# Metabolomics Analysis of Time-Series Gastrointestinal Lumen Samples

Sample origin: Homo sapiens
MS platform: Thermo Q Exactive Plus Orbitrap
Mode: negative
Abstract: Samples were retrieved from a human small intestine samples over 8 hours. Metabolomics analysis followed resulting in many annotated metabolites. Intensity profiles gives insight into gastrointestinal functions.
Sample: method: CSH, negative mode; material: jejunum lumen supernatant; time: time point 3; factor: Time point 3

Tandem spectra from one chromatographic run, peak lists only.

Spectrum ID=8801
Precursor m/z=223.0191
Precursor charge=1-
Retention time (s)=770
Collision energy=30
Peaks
99.0052 : 21
109.9650 : 20
121.0625 : 20
141.0154 : 999
170.9195 : 20
199.9750 : 18
203.2021 : 29

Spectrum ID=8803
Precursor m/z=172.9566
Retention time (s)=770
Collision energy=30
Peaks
76.9687 : 16
154.9458 : 999
172.9565 : 188

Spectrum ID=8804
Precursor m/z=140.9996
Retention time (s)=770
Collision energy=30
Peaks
76.6275 : 999
78.2326 : 860

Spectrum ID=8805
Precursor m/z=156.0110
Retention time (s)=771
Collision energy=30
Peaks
78.9718 : 21
79.9793 : 37
92.0490 : 505
92.8737 : 9
156.0110 : 999

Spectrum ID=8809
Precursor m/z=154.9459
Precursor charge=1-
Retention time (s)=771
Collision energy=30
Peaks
72.9915 : 178
102.3180 : 13
134.9737 : 83
137.6196 : 14
154.9459 : 999

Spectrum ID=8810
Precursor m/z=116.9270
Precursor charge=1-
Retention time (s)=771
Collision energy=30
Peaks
77.9411 : 9
81.9555 : 9
99.9242 : 229
116.9264 : 999

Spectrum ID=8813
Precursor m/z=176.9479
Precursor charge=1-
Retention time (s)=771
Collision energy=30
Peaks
94.9789 : 18
156.9415 : 999
156.9728 : 14
158.9371 : 77
174.9528 : 12
176.9478 : 182

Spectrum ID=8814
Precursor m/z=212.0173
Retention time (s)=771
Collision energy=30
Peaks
92.0490 : 300
134.0266 : 62
136.0421 : 224
141.0000 : 340
146.0959 : 511
148.1116 : 999
156.0110 : 221

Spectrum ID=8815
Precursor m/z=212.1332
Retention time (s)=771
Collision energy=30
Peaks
92.0490 : 299
134.0266 : 45
136.0422 : 209
140.9999 : 313
146.0961 : 465
148.1116 : 999
156.0111 : 227

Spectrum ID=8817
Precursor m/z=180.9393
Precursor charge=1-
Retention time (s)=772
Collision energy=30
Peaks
98.9704 : 90
99.0048 : 17
160.9330 : 999
180.9393 : 420

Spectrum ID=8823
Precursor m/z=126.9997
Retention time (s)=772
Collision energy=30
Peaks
118.8689 : 999
120.3094 : 845

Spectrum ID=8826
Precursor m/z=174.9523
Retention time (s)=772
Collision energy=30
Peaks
154.9459 : 999
156.9416 : 421
172.9565 : 141
174.9525 : 182

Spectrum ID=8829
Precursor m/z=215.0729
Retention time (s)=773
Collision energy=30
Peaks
143.9987 : 26
147.0995 : 64
149.1151 : 119
154.9459 : 209
158.9368 : 13
172.9557 : 38
176.9473 : 33
178.9436 : 50
196.9918 : 14
215.0726 : 999

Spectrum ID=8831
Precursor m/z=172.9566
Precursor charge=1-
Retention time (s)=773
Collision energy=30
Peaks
76.9684 : 26
154.9459 : 999
172.9566 : 175

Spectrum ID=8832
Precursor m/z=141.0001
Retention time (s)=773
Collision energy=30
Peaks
78.8841 : 927
80.9789 : 885
82.0108 : 869
83.9963 : 832
94.0654 : 999
94.9833 : 880
95.0825 : 953
100.9115 : 811
109.8613 : 968

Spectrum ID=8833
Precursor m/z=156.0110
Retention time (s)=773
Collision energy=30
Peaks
78.9719 : 12
79.9795 : 21
92.0490 : 466
156.0110 : 999

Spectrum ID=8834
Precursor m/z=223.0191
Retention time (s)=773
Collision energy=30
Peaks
101.8602 : 28
122.1875 : 26
141.0155 : 999

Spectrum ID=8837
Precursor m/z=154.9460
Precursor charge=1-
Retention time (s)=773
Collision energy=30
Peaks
72.9915 : 151
77.0448 : 11
88.0123 : 11
98.1306 : 15
134.9739 : 76
154.9459 : 999

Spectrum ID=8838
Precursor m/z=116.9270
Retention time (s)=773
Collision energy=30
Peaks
99.9243 : 272
106.2548 : 11
116.9266 : 999

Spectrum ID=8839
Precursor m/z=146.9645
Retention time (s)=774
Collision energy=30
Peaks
78.0578 : 945
79.9290 : 958
101.1049 : 918
107.0310 : 910
110.1395 : 887
111.1385 : 809
115.1348 : 999
121.9380 : 986
131.0468 : 807
138.8454 : 896

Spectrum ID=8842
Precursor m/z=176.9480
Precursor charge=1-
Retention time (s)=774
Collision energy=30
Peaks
76.9687 : 11
94.9791 : 16
156.9415 : 999
158.9372 : 72
174.9529 : 14
176.9479 : 177

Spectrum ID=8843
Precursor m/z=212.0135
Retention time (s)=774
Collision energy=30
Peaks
92.0490 : 317
134.0265 : 56
136.0422 : 238
141.0000 : 319
146.0960 : 459
148.1117 : 999
156.0110 : 212

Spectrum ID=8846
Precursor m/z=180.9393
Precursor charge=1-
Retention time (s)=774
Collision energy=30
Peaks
98.9705 : 70
99.0046 : 11
160.9330 : 999
180.9392 : 429

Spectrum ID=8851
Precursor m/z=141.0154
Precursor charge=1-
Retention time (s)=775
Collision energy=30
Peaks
83.0550 : 944
84.0692 : 830
90.9289 : 850
91.1193 : 822
92.9176 : 951
98.8693 : 788
103.9118 : 999
114.0758 : 962
120.0091 : 918
121.8964 : 817

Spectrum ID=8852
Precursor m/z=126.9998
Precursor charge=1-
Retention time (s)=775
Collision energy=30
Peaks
87.6613 : 999

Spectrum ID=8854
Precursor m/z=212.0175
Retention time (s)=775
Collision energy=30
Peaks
92.0490 : 274
134.0266 : 57
136.0420 : 255
141.0000 : 306
146.0959 : 475
148.1116 : 999
156.0111 : 211
198.0123 : 63

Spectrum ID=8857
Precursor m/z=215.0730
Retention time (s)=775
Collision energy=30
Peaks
143.9992 : 26
147.0996 : 66
149.1152 : 116
154.9460 : 241
158.9368 : 26
172.9559 : 39
176.9473 : 37
178.9428 : 65
196.9919 : 31
215.0727 : 999

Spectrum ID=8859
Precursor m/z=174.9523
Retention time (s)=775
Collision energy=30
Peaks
76.9689 : 10
154.9459 : 999
156.9416 : 400
172.9565 : 137
174.9522 : 189

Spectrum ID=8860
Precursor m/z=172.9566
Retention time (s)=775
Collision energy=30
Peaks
76.9684 : 20
154.9458 : 999
154.9761 : 13
172.9566 : 210

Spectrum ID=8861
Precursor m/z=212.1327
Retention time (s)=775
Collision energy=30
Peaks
92.0491 : 326
136.0421 : 235
141.0000 : 347
146.0960 : 518
148.1117 : 999
156.0110 : 220
